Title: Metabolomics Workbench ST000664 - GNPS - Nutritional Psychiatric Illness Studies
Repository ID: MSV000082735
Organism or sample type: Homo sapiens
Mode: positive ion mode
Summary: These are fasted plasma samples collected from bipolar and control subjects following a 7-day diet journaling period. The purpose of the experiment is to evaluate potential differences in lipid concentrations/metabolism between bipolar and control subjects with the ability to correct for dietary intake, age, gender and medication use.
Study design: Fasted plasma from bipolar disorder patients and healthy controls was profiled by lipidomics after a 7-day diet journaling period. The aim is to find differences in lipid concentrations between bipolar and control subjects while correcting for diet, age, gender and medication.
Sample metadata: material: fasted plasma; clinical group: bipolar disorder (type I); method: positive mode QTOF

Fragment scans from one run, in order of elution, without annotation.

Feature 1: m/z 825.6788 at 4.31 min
59.052/13
117.091/42
175.133/82
233.175/63
291.217/45
349.259/29
407.300/14
541.394/1000
808.650/320
825.673/700

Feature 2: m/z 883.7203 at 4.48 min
117.091/35
175.133/72
233.175/68
291.217/44
349.258/37
407.302/22
465.339/15
599.435/1000
866.691/322
883.714/775

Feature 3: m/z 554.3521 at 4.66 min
207.031/16
217.019/1000
223.066/130
267.002/23
281.046/25
355.071/54
355.090/30
360.327/83
371.102/242
376.292/19
494.278/44
495.199/22
496.329/65
537.144/29

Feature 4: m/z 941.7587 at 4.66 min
117.091/30
175.134/70
233.177/66
291.218/47
349.265/23
407.309/28
465.338/23
523.389/14
657.478/1000
924.733/265
941.757/891

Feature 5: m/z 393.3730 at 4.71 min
109.099/146
149.023/612
150.026/202
150.036/59
151.025/49
151.034/122
168.038/52
195.036/75
209.126/52
281.167/50
292.200/82
302.183/104
376.263/1000
393.371/59

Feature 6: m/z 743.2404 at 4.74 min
59.064/115
123.093/46
184.073/47
417.154/13
447.312/23
459.280/8
624.422/46
646.137/28
661.285/9
683.490/93
683.523/212
699.267/67
743.237/1000

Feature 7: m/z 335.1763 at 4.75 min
57.073/16
59.065/43
81.072/50
149.020/17
159.081/35
195.030/19
215.145/61
243.168/87
256.972/89
271.204/506
279.120/139
283.137/187
335.175/1000

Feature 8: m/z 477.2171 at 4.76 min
147.021/21
147.115/32
159.081/24
193.039/24
213.164/36
215.143/106
223.052/178
243.176/35
271.205/182
279.115/285
305.035/163
335.177/613
361.097/393
417.158/1000

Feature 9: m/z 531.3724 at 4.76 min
59.061/729
59.068/146
116.969/547
195.039/353
531.372/1000

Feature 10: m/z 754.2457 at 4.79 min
116.110/345
134.100/57
134.119/228
481.442/108
621.287/237
621.315/1000
622.321/461
650.355/314
694.348/325
694.377/130
695.222/260
710.363/591
720.272/264
737.235/401

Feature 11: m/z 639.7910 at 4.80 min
223.052/92
279.114/69
280.118/61
336.182/78
453.122/80
454.125/135
509.185/178
510.188/487
511.191/83
565.246/68
566.251/360
567.253/72
622.312/1000
623.318/390

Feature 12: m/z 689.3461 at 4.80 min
69.047/161
184.071/74
184.083/21
500.453/40
621.306/67
629.329/430
647.309/46
647.334/23
648.333/46
689.345/1000

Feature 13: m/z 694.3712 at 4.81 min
74.097/28
184.074/45
185.079/17
253.251/11
335.181/13
453.107/14
509.181/44
565.262/10
579.532/1000
621.306/269
677.515/28

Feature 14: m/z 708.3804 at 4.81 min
88.077/104
509.188/17
565.242/14
621.307/142
706.109/10
708.376/1000

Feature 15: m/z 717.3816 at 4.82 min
97.077/512
184.073/337
265.278/28
507.488/39
519.492/127
537.479/27
621.320/86
622.312/57
643.295/44
699.238/30
699.275/30
699.555/264
699.589/81
717.388/1000

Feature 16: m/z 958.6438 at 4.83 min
271.209/17
279.111/13
335.177/26
337.143/19
338.288/14
338.341/53
509.183/101
565.246/94
619.322/17
621.307/1000
765.510/17
898.344/11
958.639/428

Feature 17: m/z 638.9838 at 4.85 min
223.053/82
271.207/57
279.116/88
280.119/50
335.178/93
336.182/83
453.123/115
454.128/109
509.185/309
510.189/323
565.248/175
566.251/351
621.309/365
622.312/1000

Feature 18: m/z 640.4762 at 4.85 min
223.053/36
279.115/31
280.119/38
336.182/45
337.184/37
454.126/60
455.129/75
509.186/31
510.189/174
511.191/307
566.251/79
567.254/292
622.311/52
623.315/1000

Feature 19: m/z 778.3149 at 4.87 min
184.070/32
483.365/15
621.314/43
643.277/19
644.302/29
698.560/26
716.982/15
719.207/15
719.276/1000
720.288/149
720.555/28
737.224/21
737.281/69
778.315/231

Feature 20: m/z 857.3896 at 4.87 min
116.969/25
195.036/226
237.084/1000
643.295/17
737.262/15
857.384/411

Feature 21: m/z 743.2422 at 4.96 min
59.063/106
123.095/13
184.075/37
455.330/25
609.445/22
620.454/30
623.033/30
661.277/8
684.475/23
685.245/16
725.527/24
743.242/1000

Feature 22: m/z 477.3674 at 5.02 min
59.063/792
195.029/42
215.147/65
223.051/77
279.102/29
305.037/85
335.180/102
345.093/24
361.095/52
361.104/16
417.161/153
442.351/36
460.280/18
477.370/1000

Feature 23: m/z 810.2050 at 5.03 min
184.071/27
557.162/34
614.219/10
616.175/1000
810.205/902

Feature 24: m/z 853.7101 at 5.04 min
59.051/12
117.091/35
175.132/75
233.175/64
291.218/39
349.260/27
541.393/1000
836.682/312
853.708/703

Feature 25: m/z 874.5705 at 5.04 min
59.062/34
184.072/26
195.036/84
253.090/238
254.094/73
597.489/56
601.520/36
679.354/60
680.366/228
680.400/61
814.489/19
856.635/68
871.822/20
874.581/1000

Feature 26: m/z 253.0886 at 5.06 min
59.063/425
88.937/33
92.933/11
114.953/26
116.968/731
134.978/59
152.990/25
195.036/1000
253.090/95

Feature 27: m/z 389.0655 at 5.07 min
114.952/11
116.968/307
134.979/40
152.989/27
195.036/1000
371.055/185
389.069/65

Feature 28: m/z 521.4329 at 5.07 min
59.064/364
195.036/86
379.301/60
417.141/16
417.163/31
504.301/67
521.438/1000

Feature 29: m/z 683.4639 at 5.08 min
59.062/98
59.074/14
60.067/19
621.189/61
622.326/30
623.316/84
623.447/15
643.357/62
666.468/31
683.462/1000

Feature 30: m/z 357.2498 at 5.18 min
59.063/44
93.069/37
118.920/84
162.949/348
162.968/58
180.965/76
222.015/181
225.120/34
236.231/209
239.142/53
264.269/117
340.354/168
348.250/365
357.251/1000

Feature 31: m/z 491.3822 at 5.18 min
59.063/1000
100.115/59
195.027/82
239.084/182
435.231/184

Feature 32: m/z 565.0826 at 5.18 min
116.968/23
159.018/12
195.037/183
252.955/13
268.950/28
295.009/15
310.999/35
329.006/108
353.045/32
371.053/1000
565.087/93

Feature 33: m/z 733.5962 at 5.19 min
184.074/365
675.545/1000
733.596/149

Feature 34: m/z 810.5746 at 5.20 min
184.075/198
557.157/18
616.176/412
617.169/23
697.508/16
697.544/14
749.490/24
750.475/134
750.501/41
752.524/1000
779.478/15
792.571/17
792.608/65
810.578/298

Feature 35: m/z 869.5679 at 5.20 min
184.073/252
657.529/12
675.545/1000
869.573/171

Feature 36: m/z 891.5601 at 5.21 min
514.463/50
638.448/172
697.524/1000
698.517/13
891.560/157

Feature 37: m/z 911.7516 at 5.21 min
59.051/21
117.091/34
175.132/74
233.175/49
291.219/41
349.256/37
407.305/27
465.346/24
523.388/15
599.438/1000
675.532/23
717.570/12
894.726/358
911.749/905

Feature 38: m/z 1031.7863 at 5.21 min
474.469/17
694.523/124
697.505/75
697.529/21
697.552/24
837.497/23
837.604/23
1012.710/25
1031.786/1000

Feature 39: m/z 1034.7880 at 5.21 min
514.469/81
638.445/147
697.520/1000
698.527/43
840.548/28
976.713/41

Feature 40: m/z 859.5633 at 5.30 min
184.073/53
269.228/19
283.024/25
313.274/92
555.289/18
599.504/1000
723.541/53
740.454/27
797.455/70
799.462/20
799.533/429
800.533/25
801.507/24
801.563/90

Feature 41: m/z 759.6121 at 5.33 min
184.073/315
683.547/14
699.312/10
701.558/1000
759.607/153

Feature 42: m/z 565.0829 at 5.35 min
116.968/37
192.904/13
195.037/245
252.953/15
268.946/14
268.964/11
311.003/43
329.007/117
353.041/40
371.054/1000
467.793/14
565.081/91

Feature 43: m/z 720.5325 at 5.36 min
100.114/28
184.072/71
262.246/14
280.256/19
280.281/11
461.798/25
500.487/128
518.474/25
518.498/75
621.330/17
690.995/66
695.320/9
718.219/12
720.533/1000

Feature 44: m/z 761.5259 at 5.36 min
184.073/253
185.076/65
186.078/37
219.176/41
685.550/14
702.550/85
702.590/17
703.567/1000
723.528/44
724.538/17
731.507/24
731.541/30
744.468/20
761.516/53

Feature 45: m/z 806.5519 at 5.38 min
184.073/240
550.346/30
606.405/15
650.442/28
660.463/21
661.470/271
693.465/18
706.448/15
706.477/15
724.535/33
724.569/16
748.551/57
760.546/21
806.553/1000

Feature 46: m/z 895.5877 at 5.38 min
184.073/198
701.561/1000
895.587/170

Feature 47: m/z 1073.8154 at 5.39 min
540.478/88
664.464/192
665.468/27
723.542/1000
723.635/12
724.534/48
724.566/25
725.549/20
964.666/11
1073.821/439

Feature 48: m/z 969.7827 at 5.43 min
117.092/31
175.131/78
233.173/55
291.216/36
349.262/41
407.296/25
657.477/882
775.492/23
775.569/19
907.489/19
907.539/19
933.538/28
952.766/348
969.792/1000

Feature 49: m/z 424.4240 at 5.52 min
59.062/158
162.946/163
184.071/42
222.021/77
239.150/89
250.252/103
355.250/326
355.757/83
364.257/1000
364.760/268
373.262/49
407.338/59
418.200/62
424.425/116

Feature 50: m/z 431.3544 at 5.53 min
116.969/90
137.061/18
151.076/33
165.091/22
167.070/139
184.078/25
189.093/21
195.036/329
235.138/22
237.083/483
403.328/14
403.351/14
413.348/20
431.355/1000

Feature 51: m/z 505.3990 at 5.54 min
59.063/634
116.984/16
184.075/16
195.036/76
403.362/49
429.378/24
445.370/89
463.376/57
499.174/26
505.396/1000

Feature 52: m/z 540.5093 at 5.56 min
59.062/246
89.059/86
133.083/100
151.112/12
177.113/147
232.976/59
241.184/60
327.200/309
346.350/18
523.405/176
523.435/88
540.516/1000

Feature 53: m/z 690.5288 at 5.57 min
86.097/15
125.000/31
184.074/1000
185.076/204
672.549/38
688.343/23

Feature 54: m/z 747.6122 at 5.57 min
184.073/383
671.546/12
689.556/1000

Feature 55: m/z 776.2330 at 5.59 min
184.071/63
223.064/57
267.002/72
281.051/161
341.016/155
355.069/389
371.100/381
429.089/186
445.120/199
503.107/130
593.454/228
717.445/203
741.185/88
776.227/1000

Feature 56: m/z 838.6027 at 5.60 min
184.073/117
626.987/11
753.524/32
780.550/1000
838.602/195

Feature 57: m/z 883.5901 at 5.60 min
184.074/204
623.527/13
649.500/16
649.517/20
671.546/11
689.554/1000
825.607/19

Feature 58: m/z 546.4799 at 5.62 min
55.058/27
83.088/52
100.112/1000
195.037/39
217.019/27
426.997/64
427.022/19
449.397/124
466.394/33
528.489/21
529.370/32
529.388/53
529.429/32
544.701/22

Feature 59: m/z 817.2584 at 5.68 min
59.063/72
179.108/57
184.073/163
195.036/46
219.176/165
730.541/286
753.523/37
758.564/68
759.549/64
759.574/42
800.521/116
804.549/45
804.579/30
817.255/1000

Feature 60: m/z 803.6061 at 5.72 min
184.073/105
203.143/23
204.146/18
219.174/1000
220.178/797
221.180/205
619.472/14
620.471/96
730.471/36
744.465/92
786.529/305
800.979/21

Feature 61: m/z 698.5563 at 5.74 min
250.254/85
256.262/62
262.251/369
411.053/125
500.473/137
518.469/53
518.501/369
536.498/107
594.165/75
616.444/57
638.150/117
680.490/60
680.537/1000
698.556/511

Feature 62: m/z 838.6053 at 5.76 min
184.073/133
578.523/14
780.552/1000
838.602/181

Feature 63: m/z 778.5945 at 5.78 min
146.982/97
184.074/61
573.487/172
595.468/783
719.461/1000

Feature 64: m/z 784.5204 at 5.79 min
184.074/833
185.077/77
186.077/87
203.144/60
219.175/1000
573.494/52
595.453/74
604.321/57
625.502/51
643.481/63
741.438/71
766.522/80
767.565/80
778.591/57

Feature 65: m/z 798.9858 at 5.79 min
146.982/49
184.072/545
185.073/55
217.021/676
393.049/160
411.044/1000
411.074/272
587.033/33
587.061/260
605.075/359
756.543/148

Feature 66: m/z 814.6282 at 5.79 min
184.074/144
631.476/19
755.465/18
756.554/1000

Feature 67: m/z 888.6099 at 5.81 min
184.073/125
611.549/12
806.499/16
830.571/1000

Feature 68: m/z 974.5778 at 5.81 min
184.074/101
778.056/12
780.554/1000
974.582/216

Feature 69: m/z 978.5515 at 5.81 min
116.969/53
134.977/23
184.076/40
195.037/1000
780.524/55
780.566/89
782.546/22
783.570/181
784.582/261
784.627/61
978.564/456

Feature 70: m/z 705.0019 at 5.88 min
86.098/25
125.000/54
184.074/1000
185.077/255
186.077/23
686.566/41
702.323/19

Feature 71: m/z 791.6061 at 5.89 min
184.073/288
185.076/22
186.076/8
597.472/8
608.469/9
619.472/48
704.556/9
704.589/23
732.506/8
743.469/49
780.556/268
781.555/23
784.581/18
791.600/1000

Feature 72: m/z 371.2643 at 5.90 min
118.919/29
135.117/42
136.931/73
162.948/224
180.959/36
195.042/75
222.018/40
264.267/259
294.220/108
310.994/32
354.371/186
362.257/649
362.284/51
371.265/1000

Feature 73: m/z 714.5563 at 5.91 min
86.098/18
184.073/424
185.074/26
542.486/209
573.490/224
666.480/368
667.484/21
686.562/16
703.567/1000
704.540/11
704.583/65

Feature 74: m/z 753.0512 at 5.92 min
184.074/493
542.494/190
543.479/48
619.467/237
620.470/46
666.482/295
703.579/869
704.590/138
705.579/49
706.595/49
725.554/1000
726.553/62
743.468/128
753.052/67

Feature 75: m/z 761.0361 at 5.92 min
184.073/284
478.330/22
524.314/17
597.479/13
682.425/17
685.581/20
701.334/12
703.571/1000
761.037/232

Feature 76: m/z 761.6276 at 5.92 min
184.074/275
685.566/15
701.320/11
703.575/1000
761.620/140

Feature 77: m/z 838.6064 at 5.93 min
184.074/133
780.552/1000
838.609/141

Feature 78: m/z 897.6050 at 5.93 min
184.074/194
703.574/1000
897.602/185

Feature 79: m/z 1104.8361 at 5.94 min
184.073/210
341.310/185
627.536/787
666.485/127
703.575/1000
704.571/286
725.553/955
726.559/302
726.585/80
780.555/69
781.555/90
802.529/221
804.536/72
1104.834/389

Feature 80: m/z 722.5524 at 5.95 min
184.074/33
346.015/14
462.807/9
502.500/84
520.509/78
581.496/12
607.593/15
638.432/13
656.408/9
682.433/20
682.462/9
693.004/30
693.028/19
722.549/1000

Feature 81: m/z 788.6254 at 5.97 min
184.074/245
599.507/9
603.535/46
647.501/175
728.525/13
730.538/29
770.608/11
780.557/16
782.567/15
782.596/5
786.086/6
788.622/1000

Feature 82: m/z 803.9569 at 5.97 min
184.074/319
185.076/28
599.513/14
620.472/25
621.489/64
744.465/27
744.548/70
745.481/67
745.557/1000
782.568/120
783.572/133
784.576/33

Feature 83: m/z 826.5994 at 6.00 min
184.073/166
768.554/1000
826.597/487

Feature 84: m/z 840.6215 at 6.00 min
184.074/128
780.061/11
782.567/1000
840.620/160

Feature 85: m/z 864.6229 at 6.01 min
184.073/108
806.568/1000
864.623/171

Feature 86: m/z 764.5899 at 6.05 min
184.073/437
337.274/67
526.327/11
579.531/17
623.503/847
706.539/1000
729.596/10

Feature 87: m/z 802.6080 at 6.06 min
146.981/14
184.073/210
219.174/80
220.178/39
597.487/35
619.469/358
743.461/360
744.555/1000
785.531/21

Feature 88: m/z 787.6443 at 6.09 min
184.073/418
185.074/16
478.326/16
550.324/17
624.504/15
646.485/21
668.507/11
708.464/14
709.467/14
711.586/15
727.570/70
728.485/19
729.588/1000

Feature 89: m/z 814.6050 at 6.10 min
184.072/282
342.308/11
627.536/19
628.542/38
629.539/166
673.517/37
695.448/10
754.532/87
756.549/1000
806.562/22

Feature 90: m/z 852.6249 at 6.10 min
184.072/114
794.566/1000

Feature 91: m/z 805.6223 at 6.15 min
125.000/7
184.073/336
622.485/15
746.479/18
782.568/15
787.613/10
805.621/1000
